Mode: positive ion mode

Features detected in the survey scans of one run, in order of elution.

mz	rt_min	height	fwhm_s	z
158.006	3.73	1.4e1	5	-
155.006	3.74	2.3e1	3	-
747.831	3.74	2.0e1	3	-
263.148	3.74	1.7e1	7	-
185.983	3.75	1.4e1	5	-
266.167	3.77	3.2e1	3	-
585.579	3.78	3.4e1	5	-
166.091	3.78	1.7e1	3	-
332.221	3.79	2.8e1	2	-
461.118	3.79	2.6e1	4	-
338.549	3.80	3.0e1	4	-
1797.344	3.80	2.5e1	3	-
600.121	3.80	2.2e1	3	-
603.141	3.81	4.6e1	4	-
1794.366	3.81	4.4e1	4	1
680.073	3.81	4.9e1	7	-
177.061	3.81	1.6e1	5	-
629.127	3.82	1.5e1	4	-
351.167	3.84	4.5e1	3	-
350.174	3.85	3.3e1	4	-
338.554	3.85	3.0e1	3	2
461.111	3.85	1.9e1	4	-
302.209	3.86	3.0e1	4	-
1200.224	3.86	2.7e1	3	-
600.108	3.87	5.2e1	3	-
440.109	3.87	1.6e1	3	-
549.167	3.88	1.4e1	6	-
604.122	3.88	1.2e1	2	-
1130.308	3.89	6.0e1	3	-
524.162	3.91	3.2e1	3	-
486.257	3.91	2.4e1	2	-
128.956	3.91	1.9e1	4	-
416.241	3.91	1.5e1	4	-
1259.257	3.92	1.2e1	3	-
1277.252	3.92	3.4e1	3	-
627.162	3.93	3.8e1	5	-
333.047	3.93	2.9e1	3	-
102.092	3.97	2.0e1	14	-
334.148	3.97	2.4e1	3	-
552.304	3.98	4.5e1	4	-
651.307	3.98	1.5e1	3	-
130.970	3.99	3.0e1	10	-
128.955	4.01	2.3e1	4	-
111.021	4.01	2.0e1	6	-
155.003	4.01	2.0e1	5	-
574.553	4.01	1.2e1	3	-
443.135	4.02	4.5e1	2	-
127.078	4.02	5.9e1	3	-
592.271	4.02	2.7e1	3	-
432.274	4.03	3.2e1	3	-
619.079	4.04	4.5e1	4	-
665.090	4.04	4.1e1	5	-
659.109	4.04	1.9e1	5	-
568.652	4.05	6.4e1	4	-
1748.389	4.05	5.0e1	3	-
664.072	4.05	4.5e1	5	-
665.077	4.05	3.9e1	4	-
603.106	4.05	2.7e1	4	-
587.142	4.06	4.6e1	4	-
1521.297	4.07	5.9e1	2	-
445.120	4.07	3.2e1	4	-
186.959	4.08	1.1e1	4	-
151.043	4.11	5.3e1	3	-
113.968	4.11	4.1e1	7	-
158.964	4.11	3.7e1	3	-
447.100	4.12	4.3e1	3	-
589.272	4.13	5.5e1	3	-
691.319	4.13	4.2e1	4	-
757.218	4.13	4.2e1	2	-
111.022	4.13	2.1e1	7	-
884.398	4.13	1.4e1	4	-
700.674	4.13	1.3e1	4	-
473.273	4.13	1.2e1	5	-
185.991	4.13	1.1e1	3	-
159.107	4.13	5.0e1	3	-
883.422	4.13	3.8e1	3	-
691.990	4.13	3.1e1	2	-
335.135	4.13	2.4e1	4	-
502.025	4.13	1.4e1	5	-
758.201	4.13	1.3e1	5	-
619.074	4.14	4.9e1	5	-
603.117	4.14	3.2e1	3	-
1167.249	4.14	2.3e1	3	-
141.055	4.14	2.0e1	3	-
1036.483	4.14	1.5e1	3	-
502.274	4.14	1.4e1	5	-
591.610	4.15	3.9e1	3	-
1746.366	4.16	3.3e1	3	-
664.082	4.17	5.3e1	5	-
201.005	4.18	1.1e1	4	-
581.163	4.19	2.3e1	6	-
128.952	4.19	2.2e1	4	-
611.161	4.20	6.3e1	5	1
352.193	4.20	1.7e1	2	-
177.054	4.22	3.5e1	3	-
577.169	4.22	2.6e1	3	-
369.121	4.23	1.8e1	5	-
757.217	4.24	5.0e1	4	-
592.260	4.24	2.0e1	4	-
112.019	4.24	1.4e1	3	-
155.006	4.25	2.6e1	7	-
201.014	4.26	1.2e1	4	-
601.315	4.27	1.4e1	4	-
617.145	4.28	5.3e1	5	-
341.145	4.28	2.2e1	3	-
1783.483	4.29	6.2e1	2	1
1061.525	4.29	3.3e1	2	-
536.235	4.30	6.0e1	3	-
633.129	4.30	3.8e1	5	-
918.374	4.30	2.3e1	4	-
694.095	4.30	2.0e1	7	-
637.678	4.30	1.1e1	2	-
102.093	4.31	2.3e1	10	-
110.018	4.32	1.4e1	8	-
209.091	4.33	1.5e1	6	-
158.001	4.33	1.4e1	6	-
113.964	4.34	5.2e1	5	-
112.015	4.34	1.3e1	6	-
158.964	4.35	5.8e1	7	-
339.079	4.35	3.8e1	4	-
128.955	4.35	3.7e1	5	-
609.633	4.35	3.6e1	3	-
579.174	4.35	4.6e1	3	-
185.989	4.35	1.3e1	5	-
113.969	4.38	3.5e1	3	-
472.034	4.38	2.5e1	3	-
771.223	4.39	4.8e1	5	-
755.181	4.39	4.1e1	3	-
1566.301	4.39	2.0e1	2	-
578.178	4.39	1.5e1	5	-
772.216	4.40	3.7e1	3	-
647.159	4.41	4.7e1	3	-
143.113	4.41	2.6e1	4	-
792.069	4.41	2.0e1	3	-
809.193	4.41	1.8e1	3	-
651.631	4.41	1.5e1	4	-
819.200	4.42	6.5e1	3	-
373.249	4.42	5.2e1	3	-
785.193	4.42	3.3e1	3	-
720.112	4.42	1.5e1	3	-
219.104	4.43	6.1e1	3	-
840.126	4.43	3.6e1	4	-
755.361	4.43	1.8e1	4	-
102.093	4.44	1.9e1	4	-
566.177	4.45	2.6e1	3	-
113.964	4.46	4.4e1	4	-
158.006	4.46	1.3e1	5	-
623.171	4.46	1.2e1	3	-
433.127	4.46	1.1e1	6	-
339.070	4.46	1.8e1	4	-
346.243	4.47	3.6e1	3	-
611.163	4.48	6.4e1	17	-
577.158	4.48	4.8e1	5	-
578.173	4.48	2.0e1	3	-
496.217	4.49	4.2e1	5	-
514.904	4.50	3.5e1	2	-
772.222	4.51	4.3e1	4	-
130.969	4.52	3.3e1	9	-
654.131	4.52	2.7e1	3	-
715.145	4.52	6.4e1	4	1
566.161	4.52	2.5e1	5	-
696.323	4.52	1.5e1	4	-
186.957	4.54	1.7e1	4	-
235.185	4.54	1.6e1	3	-
147.052	4.54	1.6e1	4	-
711.177	4.54	1.4e1	5	-
158.005	4.55	2.0e1	6	-
624.156	4.55	1.5e1	4	-
130.971	4.57	3.1e1	6	-
155.004	4.57	2.9e1	5	-
112.019	4.57	1.6e1	7	-
302.209	4.59	5.1e1	2	-
580.174	4.59	2.5e1	4	-
110.021	4.59	1.2e1	6	-
462.269	4.60	4.3e1	3	-
581.152	4.62	5.6e1	2	-
363.146	4.62	5.4e1	4	-
378.104	4.62	4.5e1	3	-
611.169	4.62	4.3e1	8	-
371.246	4.62	1.6e1	4	-
374.233	4.62	1.3e1	3	-
370.248	4.63	6.3e1	5	-
356.232	4.63	4.4e1	3	-
233.088	4.63	4.1e1	3	-
554.229	4.64	3.7e1	4	-
531.250	4.66	2.3e1	3	-
760.201	4.66	2.2e1	3	-
185.988	4.66	1.4e1	6	-
540.247	4.68	5.3e1	3	-
102.090	4.68	1.9e1	5	-
596.178	4.69	4.4e1	4	-
313.148	4.69	3.7e1	2	-
515.141	4.70	1.5e1	4	-
578.156	4.72	2.7e1	2	-
155.002	4.73	2.1e1	7	-
735.901	4.74	4.9e1	4	-
111.985	4.74	1.1e1	6	-
655.197	4.74	6.3e1	3	-
344.263	4.74	5.6e1	3	-
831.241	4.74	4.5e1	4	-
